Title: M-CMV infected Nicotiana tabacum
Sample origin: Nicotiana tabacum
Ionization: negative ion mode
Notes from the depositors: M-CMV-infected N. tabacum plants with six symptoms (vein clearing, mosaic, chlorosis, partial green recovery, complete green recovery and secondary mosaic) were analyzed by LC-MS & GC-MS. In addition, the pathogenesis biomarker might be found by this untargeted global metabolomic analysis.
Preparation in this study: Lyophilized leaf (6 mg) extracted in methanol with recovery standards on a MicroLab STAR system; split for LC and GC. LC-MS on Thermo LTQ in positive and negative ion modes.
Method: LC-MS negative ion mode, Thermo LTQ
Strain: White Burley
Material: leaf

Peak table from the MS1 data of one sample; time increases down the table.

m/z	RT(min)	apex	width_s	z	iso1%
178.2	0.14	7.6e2	23	-	-
96.1	0.47	7.4e2	6	-	-
222.3	0.50	6.6e2	3	-	-
638.2	0.56	2.4e3	2	1	23
246.1	0.56	1.1e3	1	-	-
405.0	0.56	1.1e3	2	-	-
86.4	0.56	9.5e2	4	-	-
427.1	0.56	9.3e2	2	-	-
408.0	0.56	5.5e2	4	-	-
454.8	0.59	2.0e3	4	-	-
303.1	0.59	7.5e2	2	-	-
300.1	0.59	3.4e3	2	-	-
393.0	0.59	2.4e3	8	-	-
398.1	0.59	2.3e3	4	-	-
88.2	0.60	2.7e3	3	-	-
110.3	0.60	1.3e3	3	-	-
378.0	0.61	4.4e3	2	-	-
207.0	0.61	3.8e3	4	-	-
475.9	0.61	3.5e3	4	-	-
142.0	0.61	2.9e3	3	-	-
148.1	0.61	2.2e3	2	-	-
418.9	0.62	4.4e3	3	-	-
218.0	0.62	4.0e3	5	-	-
309.1	0.62	3.9e3	5	-	-
278.1	0.62	3.7e3	2	-	-
324.1	0.62	3.7e3	2	-	-
351.1	0.62	3.1e3	2	-	-
413.0	0.62	2.9e3	2	-	-
374.0	0.62	1.7e3	2	-	-
370.9	0.62	1.5e3	2	-	-
303.0	0.62	4.4e3	4	-	-
172.1	0.62	4.2e3	1	-	-
385.0	0.62	3.6e3	8	-	-
204.1	0.62	3.5e3	3	-	-
291.1	0.62	3.5e3	2	-	-
382.9	0.62	3.5e3	3	-	-
339.1	0.62	3.3e3	3	-	-
287.0	0.62	3.1e3	1	-	-
344.9	0.62	3.1e3	4	-	-
436.0	0.62	2.8e3	2	-	-
350.0	0.62	2.8e3	2	-	-
141.0	0.62	2.8e3	1	-	-
425.0	0.62	2.6e3	1	-	-
423.0	0.62	2.5e3	10	-	-
341.0	0.62	2.4e3	2	-	-
152.9	0.62	2.1e3	2	-	-
437.0	0.62	2.0e3	4	-	-
288.1	0.62	2.0e3	2	-	-
627.1	0.62	1.6e3	4	-	-
490.1	0.62	1.5e3	6	-	-
372.1	0.62	1.5e3	2	-	-
480.9	0.62	1.4e3	2	-	-
323.0	0.63	3.1e3	2	-	-
271.9	0.63	3.0e3	3	-	-
310.0	0.63	2.9e3	2	-	-
478.0	0.63	2.7e3	2	-	-
316.9	0.63	2.6e3	1	-	-
252.1	0.63	2.6e3	5	-	-
311.9	0.63	2.6e3	2	-	-
292.1	0.63	2.4e3	4	-	-
178.1	0.63	2.4e3	2	-	-
295.1	0.63	2.3e3	3	-	-
407.0	0.63	2.3e3	6	-	-
379.0	0.63	2.2e3	1	-	-
451.0	0.63	2.2e3	6	-	-
443.0	0.63	2.2e3	7	-	-
652.9	0.63	2.1e3	5	-	-
620.9	0.63	2.1e3	3	-	-
377.0	0.63	2.1e3	2	-	-
450.0	0.63	2.0e3	5	-	-
579.9	0.63	2.0e3	2	-	-
294.0	0.63	2.0e3	3	-	-
468.8	0.63	2.0e3	3	-	-
511.9	0.63	1.9e3	3	-	-
521.9	0.63	1.9e3	4	-	-
575.0	0.63	1.9e3	9	-	-
711.7	0.63	1.9e3	2	-	-
573.9	0.63	1.8e3	3	-	-
583.0	0.63	1.8e3	1	-	-
519.0	0.63	1.7e3	7	-	-
596.9	0.63	1.7e3	3	-	-
612.0	0.63	1.7e3	7	-	-
282.0	0.63	1.6e3	3	-	-
758.9	0.63	1.6e3	3	-	-
235.0	0.64	4.4e3	3	-	-
339.9	0.64	3.9e3	2	-	-
299.1	0.64	3.5e3	5	-	-
565.9	0.64	3.4e3	4	-	-
120.1	0.64	3.4e3	3	-	-
464.0	0.64	3.2e3	3	-	-
709.1	0.64	2.8e3	5	-	-
507.9	0.64	2.7e3	2	-	-
449.0	0.64	2.7e3	6	-	-
413.9	0.64	2.5e3	2	-	-
825.8	0.64	2.5e3	4	-	-
608.9	0.64	2.5e3	4	-	-
796.9	0.64	2.5e3	4	-	-
726.7	0.64	2.3e3	4	-	-
602.2	0.64	2.3e3	4	-	-
712.9	0.64	2.3e3	5	-	-
810.6	0.64	2.2e3	3	-	-
422.0	0.64	2.2e3	3	-	-
493.9	0.64	2.2e3	3	-	-
312.9	0.64	2.1e3	2	-	-
706.8	0.64	2.1e3	3	-	-
761.8	0.64	2.1e3	3	-	-
607.1	0.64	2.0e3	2	-	-
646.9	0.64	1.9e3	3	-	-
717.9	0.64	1.9e3	5	-	-
623.8	0.64	1.9e3	3	-	-
507.0	0.64	1.8e3	3	-	-
586.0	0.64	1.8e3	5	-	-
804.9	0.64	1.7e3	2	-	-
578.9	0.64	1.7e3	2	-	-
598.9	0.64	1.6e3	5	-	-
542.5	0.64	1.4e3	2	-	-
873.7	0.64	1.3e3	3	-	-
560.0	0.64	1.3e3	3	-	-
503.0	0.65	3.9e3	5	-	-
538.9	0.65	3.7e3	3	-	-
539.8	0.65	3.6e3	2	1	48
868.6	0.65	3.4e3	4	-	-
320.0	0.65	3.3e3	4	-	-
535.0	0.65	3.3e3	4	-	-
434.0	0.65	3.2e3	3	-	-
301.0	0.65	3.1e3	3	-	-
642.8	0.65	3.1e3	3	-	-
439.9	0.65	3.0e3	2	-	-
799.6	0.65	2.7e3	3	-	-
636.0	0.65	2.6e3	4	-	-
767.0	0.65	2.4e3	2	-	-
829.9	0.65	2.4e3	3	-	-
570.8	0.65	2.4e3	2	-	-
398.9	0.65	2.3e3	6	-	-
698.8	0.65	2.3e3	3	-	-
737.9	0.65	2.2e3	4	-	-
634.9	0.65	2.2e3	2	-	-
402.0	0.65	2.2e3	6	-	-
890.7	0.65	2.2e3	3	-	-
767.9	0.65	2.2e3	4	-	-
730.7	0.65	2.1e3	3	-	-
763.9	0.65	2.1e3	5	-	-
508.7	0.65	2.0e3	3	-	-
969.9	0.65	2.0e3	4	-	-
648.7	0.65	1.9e3	3	-	-
742.6	0.65	1.9e3	2	-	-
744.5	0.65	1.9e3	3	-	-
950.7	0.65	1.9e3	3	-	-
833.8	0.65	1.7e3	3	-	-
991.0	0.65	1.7e3	3	-	-
716.8	0.65	1.5e3	5	-	-
669.7	0.65	4.5e3	2	-	-
869.7	0.65	3.9e3	3	1	65
750.8	0.65	3.9e3	3	-	-
972.6	0.65	3.3e3	3	1	59
384.0	0.65	3.1e3	5	-	-
485.0	0.65	2.9e3	5	-	-
787.9	0.65	2.8e3	3	1	58
568.3	0.65	2.8e3	5	-	-
533.0	0.65	2.8e3	5	-	-
718.8	0.65	2.6e3	4	-	-
733.9	0.65	2.6e3	3	-	-
752.7	0.65	2.5e3	2	1	76
719.9	0.65	2.5e3	3	-	-
505.0	0.65	2.5e3	4	-	-
854.8	0.65	2.4e3	4	1	86
420.9	0.65	2.4e3	3	-	-
605.0	0.65	2.2e3	5	-	-
723.8	0.65	2.1e3	3	-	-
483.9	0.65	2.1e3	6	-	-
321.0	0.65	2.1e3	4	-	-
806.8	0.65	2.1e3	4	-	-
997.6	0.65	2.1e3	3	-	-
528.8	0.65	2.0e3	3	-	-
819.7	0.65	2.0e3	3	-	-
928.5	0.65	1.9e3	3	-	-
523.0	0.65	1.8e3	10	-	-
883.9	0.65	1.8e3	3	-	-
725.8	0.65	1.7e3	5	-	-
899.7	0.65	1.7e3	5	-	-
897.8	0.65	1.6e3	5	-	-
345.9	0.66	4.2e3	2	-	-
954.7	0.66	3.4e3	3	-	-
471.0	0.66	3.4e3	4	-	-
651.7	0.66	3.2e3	3	-	-
631.9	0.66	3.0e3	3	-	-
446.0	0.66	3.0e3	4	-	-
463.0	0.66	2.9e3	7	-	-
633.9	0.66	2.9e3	3	-	-
974.7	0.66	2.9e3	2	1	53
485.9	0.66	2.8e3	3	-	-
218.2	0.66	2.8e3	12	-	-
617.0	0.66	2.6e3	5	-	-
981.9	0.66	2.4e3	2	-	-
982.7	0.66	2.4e3	3	-	-
780.0	0.66	2.3e3	3	-	-
732.8	0.66	2.3e3	4	-	-
852.8	0.66	2.2e3	3	-	-
612.9	0.66	2.2e3	5	-	-
812.6	0.66	2.1e3	3	1	81
